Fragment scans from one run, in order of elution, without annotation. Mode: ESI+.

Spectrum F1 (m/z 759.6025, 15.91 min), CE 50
strong (>30%): 654.3600 583.8873

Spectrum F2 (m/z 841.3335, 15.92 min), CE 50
strong (>30%): 767.4368 654.3575 553.3156 772.4252 768.4471 467.1886 637.3372 655.3639 820.4792 792.4229
medium (5-30%): 772.9270 656.3690 749.4391 538.2211 476.2593 621.3431 693.3755 791.4189

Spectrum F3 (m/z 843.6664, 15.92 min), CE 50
strong (>30%): 654.3602 772.9240 820.4816 749.4427 781.3585 536.2881 524.2423 553.3091

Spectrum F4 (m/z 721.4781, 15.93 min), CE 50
strong (>30%): 439.2999 401.9751

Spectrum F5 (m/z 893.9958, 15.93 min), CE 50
strong (>30%): 654.3611 862.4733 451.9697 767.4447 479.3200

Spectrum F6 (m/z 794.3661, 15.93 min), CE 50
strong (>30%): 110.0715 84.0806 120.0804 129.1018 96.8945
medium (5-30%): 86.0964 331.1062

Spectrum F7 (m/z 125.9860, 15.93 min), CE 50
strong (>30%): 108.0446 84.9597 80.0497 65.0227

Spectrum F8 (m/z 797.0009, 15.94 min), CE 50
strong (>30%): 767.4388 654.3590 553.3094 772.4270 655.3608 538.2280 467.1856
medium (5-30%): 497.2113 637.3333 749.4385 656.3672 636.8433 466.2760 768.4424 693.3797 708.3592 621.3569 750.4323

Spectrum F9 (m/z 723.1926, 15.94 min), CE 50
strong (>30%): 963.0430 2161.8044 723.2377 1093.8079

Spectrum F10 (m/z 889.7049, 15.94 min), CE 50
strong (>30%): 767.4492 772.4153

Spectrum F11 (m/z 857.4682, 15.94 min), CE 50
strong (>30%): 463.8665 789.9794 695.6642 465.7852 484.4355

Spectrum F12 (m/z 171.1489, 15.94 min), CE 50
strong (>30%): 72.0445 46.0652 89.0711 55.0543 171.1506 139.0337
medium (5-30%): 142.0019

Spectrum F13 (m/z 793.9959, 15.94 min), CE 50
strong (>30%): 434.7197

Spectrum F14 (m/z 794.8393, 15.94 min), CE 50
strong (>30%): 110.0714 593.4299 84.0811 120.0803 128.9251

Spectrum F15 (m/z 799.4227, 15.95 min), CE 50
strong (>30%): 767.4412 654.3516 768.4556 621.3492 463.7571 772.9351 773.4047 665.3699 661.1193 655.3534 656.3596 412.7493 676.0457 467.1880 422.8672 476.2699

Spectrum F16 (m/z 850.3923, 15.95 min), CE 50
strong (>30%): 569.5200 625.3088

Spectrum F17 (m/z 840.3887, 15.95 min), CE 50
strong (>30%): 767.4459 840.3901

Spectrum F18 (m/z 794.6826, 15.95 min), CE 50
strong (>30%): 110.0715 84.0806 570.2120 200.6223

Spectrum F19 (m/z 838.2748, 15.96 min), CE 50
strong (>30%): 110.0715 120.0808 547.6984 217.9511 291.0826
medium (5-30%): 484.9583

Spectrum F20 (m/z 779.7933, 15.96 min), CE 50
strong (>30%): 5438.6191 4065.0808 1516.1279 1532.9001 1631.0961 1010.4786

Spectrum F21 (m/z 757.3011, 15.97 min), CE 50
strong (>30%): 654.3618 693.3844 749.4401 553.3078 656.3638 566.3027 728.9020 737.4023 476.2580 425.2155
medium (5-30%): 637.3435

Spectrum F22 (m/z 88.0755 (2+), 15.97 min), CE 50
strong (>30%): 88.0756 70.0651
medium (5-30%): 43.0178 44.3606 50.2740 63.6317 43.0541 94.8113 67.9978 52.6878

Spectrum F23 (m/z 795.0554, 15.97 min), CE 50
strong (>30%): 110.0712 228.4225 139.2695 308.2762 99.3307 150.9111

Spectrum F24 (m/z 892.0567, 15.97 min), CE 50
strong (>30%): 654.3593 767.4431 858.4621 495.9745 519.2682 772.4359 599.6470 595.3542 417.7882

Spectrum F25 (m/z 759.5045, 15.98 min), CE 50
strong (>30%): 654.3690 506.5640

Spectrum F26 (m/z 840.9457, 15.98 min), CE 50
strong (>30%): 767.4403 654.3523 553.3122 749.4431 772.9254 772.4304
medium (5-30%): 467.1872 820.4794 655.3629 466.2755 524.2346 768.4572 831.4568 445.2086 637.3336 750.4424 471.2643 728.9193

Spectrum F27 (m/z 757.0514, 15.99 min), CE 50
strong (>30%): 654.3665 637.3223 467.1878 655.3611 536.2977 553.3083

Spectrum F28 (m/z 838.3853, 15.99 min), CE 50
strong (>30%): 110.0716 129.1022 120.0807
medium (5-30%): 331.9237 532.3508 240.0276

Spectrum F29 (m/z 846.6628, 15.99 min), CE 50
strong (>30%): 767.4396 621.3500 654.5022 429.9034 467.7424

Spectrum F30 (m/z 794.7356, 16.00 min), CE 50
strong (>30%): 110.0712 84.0807 86.0964 334.9076

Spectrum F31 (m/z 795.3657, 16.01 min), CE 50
strong (>30%): 110.0715 84.0807 243.0849 249.2734 254.8823 275.2969 218.1863 321.0922

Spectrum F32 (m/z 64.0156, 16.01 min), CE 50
strong (>30%): 43.8594 48.3033 50.0570 61.6077

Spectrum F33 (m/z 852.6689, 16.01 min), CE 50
strong (>30%): 110.0711 129.1022 120.0808
medium (5-30%): 521.0712

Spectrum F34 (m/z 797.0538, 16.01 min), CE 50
strong (>30%): 654.3585 767.4408 553.3093 773.9358 467.1888 768.4413 655.3626 656.3584 749.4386 637.3304 524.2523 795.4108
medium (5-30%): 638.3208 538.2247 593.3316 607.3500 772.9208 453.2076

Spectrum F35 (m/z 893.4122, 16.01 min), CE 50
strong (>30%): 654.3597 767.4398 866.5113 768.4448 553.3140 554.2806 524.2425 792.4150 726.3683 400.3644
medium (5-30%): 518.8008

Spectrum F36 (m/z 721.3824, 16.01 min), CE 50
strong (>30%): 606.7557 637.3091

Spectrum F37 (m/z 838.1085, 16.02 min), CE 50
strong (>30%): 526.8598 558.4883 826.2480

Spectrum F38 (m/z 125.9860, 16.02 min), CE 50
strong (>30%): 108.0446 84.9595 46.9152

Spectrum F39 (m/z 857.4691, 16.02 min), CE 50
strong (>30%): 913.5107 1593.4093

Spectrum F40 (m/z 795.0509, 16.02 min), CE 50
strong (>30%): 228.4225 110.0713 84.0807 745.7866 117.4113

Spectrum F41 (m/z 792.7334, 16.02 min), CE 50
strong (>30%): 465.7879 180.8590 104.9268 608.3221 178.9966

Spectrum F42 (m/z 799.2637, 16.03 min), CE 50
strong (>30%): 654.3557 767.4409 553.2995 769.4354 445.2074 617.8778 467.1862 519.9797 555.2838

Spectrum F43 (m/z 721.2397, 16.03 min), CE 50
strong (>30%): 654.3684 513.6451

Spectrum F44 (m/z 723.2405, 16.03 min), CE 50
strong (>30%): 5852.0010 723.3918 4605.1401 994.7978 942.7683 973.5515

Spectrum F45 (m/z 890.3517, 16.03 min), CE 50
strong (>30%): 654.3552 767.4366 553.3089 768.4433 866.5096 867.4872 820.4810 400.1626 524.2515 772.4273
medium (5-30%): 749.4465 655.3604 637.3308 467.1873 538.2299 445.2053 554.2815 813.4131

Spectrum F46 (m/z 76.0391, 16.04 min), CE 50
strong (>30%): 76.0396 44.2471 47.7778 53.9699

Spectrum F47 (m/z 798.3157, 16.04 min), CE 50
strong (>30%): 767.4440 436.5386

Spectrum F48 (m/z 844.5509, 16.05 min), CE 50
strong (>30%): 837.1602 400.1618

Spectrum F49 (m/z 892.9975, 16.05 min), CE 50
strong (>30%): 654.3583 767.4473 524.2552 768.4516 852.4568 565.3183

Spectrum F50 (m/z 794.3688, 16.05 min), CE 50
strong (>30%): 84.0808 110.0717 86.0962 120.0807 504.0435

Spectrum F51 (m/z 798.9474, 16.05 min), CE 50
strong (>30%): 767.4475 654.3540 796.3535 797.0473 797.2252 785.0478 546.2539

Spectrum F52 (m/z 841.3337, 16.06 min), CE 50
strong (>30%): 654.3573 767.4398 553.3117 768.4459 655.3636 772.4271 820.4841 524.2446 467.1861
medium (5-30%): 749.4498 821.4743 750.4302 445.2070 637.3364 775.4406 621.3522 772.9247 476.2582

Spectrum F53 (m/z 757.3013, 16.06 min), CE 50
strong (>30%): 654.3619 755.8000 467.1881 495.7710 708.6352

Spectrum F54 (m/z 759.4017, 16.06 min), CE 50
strong (>30%): 654.3583

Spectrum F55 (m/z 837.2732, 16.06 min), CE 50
strong (>30%): 110.0711 129.1020 120.0811
medium (5-30%): 92.3052 134.4450

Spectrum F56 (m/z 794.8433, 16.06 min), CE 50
strong (>30%): 783.5698 514.8062

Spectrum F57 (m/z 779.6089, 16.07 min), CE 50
strong (>30%): 532.1232

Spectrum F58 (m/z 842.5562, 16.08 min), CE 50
strong (>30%): 767.4445 654.3527

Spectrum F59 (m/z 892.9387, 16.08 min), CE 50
strong (>30%): 767.4392 654.3597 601.6606 866.5123 736.4011 794.4226 702.0645 618.3292 445.2180

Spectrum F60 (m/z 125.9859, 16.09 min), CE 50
strong (>30%): 108.0439
medium (5-30%): 84.9595 46.2585 45.0835 71.4360 54.1680

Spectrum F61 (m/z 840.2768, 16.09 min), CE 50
strong (>30%): 841.2357 5336.0005 5681.0557 1170.9558 962.2028

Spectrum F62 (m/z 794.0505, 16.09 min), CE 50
strong (>30%): 110.0712 646.6036 84.0812 334.8641 129.1026

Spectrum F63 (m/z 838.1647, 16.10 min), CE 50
strong (>30%): 110.0714 266.5361 318.9671 422.6055
medium (5-30%): 259.5047 94.7074 94.3307

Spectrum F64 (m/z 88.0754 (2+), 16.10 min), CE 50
strong (>30%): 88.0755 70.0653
medium (5-30%): 43.0180 151.5025 109.6461 42.7375 84.7416 85.5394 94.5214 67.6636 48.8037 49.9259

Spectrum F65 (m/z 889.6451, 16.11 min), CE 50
strong (>30%): 537.1357

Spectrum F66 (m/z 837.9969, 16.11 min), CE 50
strong (>30%): 515.9771 619.1469

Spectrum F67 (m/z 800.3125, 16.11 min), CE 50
strong (>30%): 765.3977 708.3604 761.2522 548.9482

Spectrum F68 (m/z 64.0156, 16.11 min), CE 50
strong (>30%): 48.1780 60.6425 53.5293 46.5032 45.3103 44.0575 41.0227 51.1882 40.8221 48.9694 52.8696 42.2690 50.6964 46.5258 54.1397 48.5832 52.5738 46.9171

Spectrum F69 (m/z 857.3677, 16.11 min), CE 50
strong (>30%): 512.0000 726.4175 526.9921

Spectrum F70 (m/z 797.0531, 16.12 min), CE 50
strong (>30%): 767.4435 654.3592 553.3096 749.4377 538.2231 772.9290
medium (5-30%): 637.3326 768.4437 772.4247 467.1895 476.2629 655.3595 656.3663 636.8456 795.4194 793.0510 794.5866 593.3292

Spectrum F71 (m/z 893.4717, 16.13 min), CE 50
strong (>30%): 767.4464 654.3497 773.4288 813.4096 468.1064

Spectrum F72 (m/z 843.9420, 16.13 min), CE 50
strong (>30%): 654.3558 767.4397 553.3108 524.2379 724.3852 756.4051 726.3806 749.4412 592.3143 467.1872 517.4691

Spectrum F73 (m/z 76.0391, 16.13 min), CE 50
strong (>30%): 76.0392 45.2598 48.6334 49.3935 41.4907 46.4060

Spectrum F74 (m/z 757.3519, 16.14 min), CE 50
strong (>30%): 654.3576 553.3113 755.3065 577.3112 484.2855 693.3725 467.1885

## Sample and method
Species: Homo sapiens (uninfected)
Acquired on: Thermo Orbitrap Exploris 240
Health: uninfected
Dose: 41 µM
Material: red blood cells
Time: 12 h
This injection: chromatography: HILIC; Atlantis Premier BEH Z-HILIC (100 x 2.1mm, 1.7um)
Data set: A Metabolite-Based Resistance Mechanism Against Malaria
